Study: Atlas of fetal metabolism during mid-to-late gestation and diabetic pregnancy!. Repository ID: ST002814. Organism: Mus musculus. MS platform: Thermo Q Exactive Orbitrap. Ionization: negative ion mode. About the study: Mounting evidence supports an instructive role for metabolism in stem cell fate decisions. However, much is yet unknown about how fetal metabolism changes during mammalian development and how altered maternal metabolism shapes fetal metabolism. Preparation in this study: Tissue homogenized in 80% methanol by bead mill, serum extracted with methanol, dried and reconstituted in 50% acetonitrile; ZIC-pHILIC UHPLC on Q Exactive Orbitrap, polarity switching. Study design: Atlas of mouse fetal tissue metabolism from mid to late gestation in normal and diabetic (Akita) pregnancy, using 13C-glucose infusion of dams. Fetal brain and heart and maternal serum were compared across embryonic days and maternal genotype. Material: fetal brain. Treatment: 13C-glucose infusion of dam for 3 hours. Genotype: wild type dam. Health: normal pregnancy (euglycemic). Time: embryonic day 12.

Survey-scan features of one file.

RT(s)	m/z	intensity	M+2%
497	558.0618	1.1e5	-
497	337.0401	1.1e5	-
497	313.0029	7.3e4	-
497	149.0326	6.3e4	-
497	144.0286	3.6e4	-
497	365.0486	3.6e4	-
497	389.9836	2.8e4	-
497	304.0598	2.3e4	-
500	409.0415	2.1e5	-
500	280.1028	1.8e5	-
500	224.0221	1.6e5	18
500	182.9368	1.3e5	-
500	190.9890	1.2e5	-
500	190.9473	1.2e5	-
500	355.0506	1.1e5	-
500	390.9801	9.8e4	-
500	191.0874	9.5e4	-
500	203.0659	9.3e4	-
500	191.0494	8.6e4	-
500	147.0086	8.6e4	-
500	391.0311	8.4e4	-
500	191.0095	8.3e4	-
500	146.9808	7.6e4	-
500	366.0417	7.2e4	-
500	372.9694	6.3e4	-
500	129.0015	6.0e4	-
500	128.9789	5.6e4	-
500	382.9944	5.3e4	-
500	408.0450	5.0e4	-
500	147.0225	5.0e4	-
500	294.9922	4.9e4	-
500	364.9834	4.9e4	-
500	191.0255	4.1e4	-
500	415.0750	3.6e4	-
500	151.9909	3.6e4	-
500	80.9732	3.4e4	-
500	190.9815	2.8e4	-
500	302.9780	2.8e4	-
504	427.0516	1.9e5	-
504	393.0932	1.7e5	-
504	119.0241	1.1e5	-
504	144.0049	8.2e4	-
504	302.9950	8.1e4	-
504	604.1281	7.7e4	-
504	229.0819	7.2e4	-
504	147.0754	6.6e4	-
504	426.0532	5.5e4	-
504	190.9918	5.0e4	-
504	209.0613	4.9e4	-
504	209.1102	4.3e4	-
504	188.0187	4.3e4	-
504	129.0569	4.2e4	-
504	146.9824	3.5e4	-
504	217.0146	2.6e4	-
504	95.0036	2.5e4	-
504	105.0541	2.4e4	-
504	224.0817	2.2e4	-
504	173.0440	1.8e4	-
507	211.0244	2.1e5	-
507	210.0587	2.0e5	-
507	248.0401	1.7e5	-
507	443.0445	1.5e5	-
507	210.1101	1.2e5	-
507	654.0806	8.8e4	-
507	160.0235	8.8e4	-
507	289.9939	7.7e4	-
507	515.0533	6.7e4	-
507	421.1149	5.9e4	-
507	288.0048	5.8e4	-
507	534.0628	5.8e4	-
507	209.9854	5.7e4	-
507	533.0637	5.7e4	-
507	326.0373	5.3e4	-
507	839.0898	4.8e4	-
507	147.0769	3.5e4	-
507	315.0489	2.8e4	-
507	371.0452	2.6e4	-
507	117.0530	2.3e4	-
507	249.1486	2.2e4	-
510	122.0232	2.6e5	-
510	817.1078	2.5e5	13
510	253.0126	1.7e5	-
510	171.0397	1.6e5	-
510	508.0588	1.1e5	-
510	178.0335	9.3e4	-
510	182.9549	9.1e4	-
510	361.0164	8.7e4	-
510	189.0503	7.3e4	-
510	379.0270	7.0e4	-
510	305.5424	6.9e4	-
510	628.0542	5.8e4	-
510	305.0406	5.4e4	-
510	176.0268	5.2e4	-
510	279.0347	5.1e4	-
510	490.0489	5.1e4	-
510	265.9851	3.7e4	-
510	102.9687	3.4e4	-
510	247.9835	3.4e4	-
510	231.9970	3.4e4	-
510	184.9511	3.2e4	-
510	353.0350	3.0e4	-
510	164.9535	1.9e4	-
513	273.0372	2.5e5	-
513	637.0556	2.5e5	-
513	613.1374	2.1e5	14
513	346.0544	1.8e5	-
513	429.0308	1.3e5	-
513	209.9477	1.3e5	-
513	465.9994	9.8e4	-
513	120.0278	9.1e4	-
513	73.0280	8.7e4	-
513	290.9666	5.7e4	-
513	168.9892	5.4e4	-
513	212.5062	4.2e4	-
513	616.1468	3.1e4	-
513	248.0675	2.1e4	-
516	112.0388	2.3e5	-
516	190.0166	1.8e5	-
516	562.0813	1.8e5	-
516	233.0768	1.0e5	-
516	373.0279	1.0e5	-
516	431.0371	8.1e4	-
516	286.0323	7.0e4	-
516	202.0708	6.6e4	-
516	115.0489	5.2e4	-
516	404.0581	4.4e4	-
516	94.9690	2.8e4	-
516	105.9344	2.7e4	-
516	116.0337	2.7e4	-
516	131.0245	2.6e4	-
516	339.0556	2.5e4	-
516	156.1014	2.1e4	-
516	78.9391	2.0e4	-
516	159.0649	1.8e4	-
520	492.0648	2.3e5	-
520	140.0280	2.1e5	-
520	398.1288	1.7e5	-
520	219.9768	1.6e5	-
520	140.0046	1.5e5	-
520	253.0490	9.7e4	-
520	514.0468	6.3e4	-
520	193.0257	4.2e4	-
520	448.0028	3.7e4	-
520	240.0172	3.3e4	-
520	78.9653	3.2e4	-
520	382.5487	2.9e4	-
520	464.0459	2.9e4	-
520	136.9898	2.3e4	-
520	385.0611	2.2e4	-
520	116.9270	2.0e4	-
523	422.0485	2.1e5	-
523	179.9959	1.3e5	-
523	190.0344	1.1e5	-
523	260.0878	8.8e4	-
523	141.0073	8.4e4	-
523	633.0834	8.0e4	-
523	323.0765	7.1e4	-
523	454.5697	6.4e4	-
523	167.9958	6.1e4	-
523	567.0389	5.5e4	-
523	172.0237	4.0e4	-
523	708.0574	3.9e4	-
523	254.6968	3.5e4	-
523	276.0827	3.5e4	-
523	179.9903	3.3e4	-
523	455.5729	3.3e4	-
523	539.1470	2.8e4	-
523	403.5541	2.5e4	-
523	157.0855	2.2e4	-
526	103.0296	2.4e5	-
526	140.0548	2.1e5	-
526	161.9922	2.1e5	-
526	444.0302	1.9e5	-
526	140.0160	1.5e5	-
526	139.9654	1.4e5	-
526	163.0233	1.3e5	-
526	340.9961	1.2e5	-
526	217.9878	1.2e5	-
526	219.0608	1.1e5	-
526	351.0981	9.3e4	-
526	246.0245	6.8e4	-
526	295.0802	6.2e4	-
526	223.9928	6.1e4	-
526	180.0029	5.8e4	-
526	407.1057	5.4e4	-
526	201.0504	4.3e4	-
526	231.0263	4.3e4	-
526	195.9681	4.0e4	-
526	350.0482	3.9e4	-
526	448.1115	3.8e4	-
526	262.0243	3.0e4	-
526	167.0085	2.7e4	-
526	201.9849	2.6e4	-
526	134.9596	2.0e4	-
526	117.0538	1.8e4	-
529	266.0872	1.9e5	-
529	347.0384	1.7e5	15
529	161.0075	1.5e5	-
529	145.0320	9.7e4	-
529	274.1400	7.4e4	-
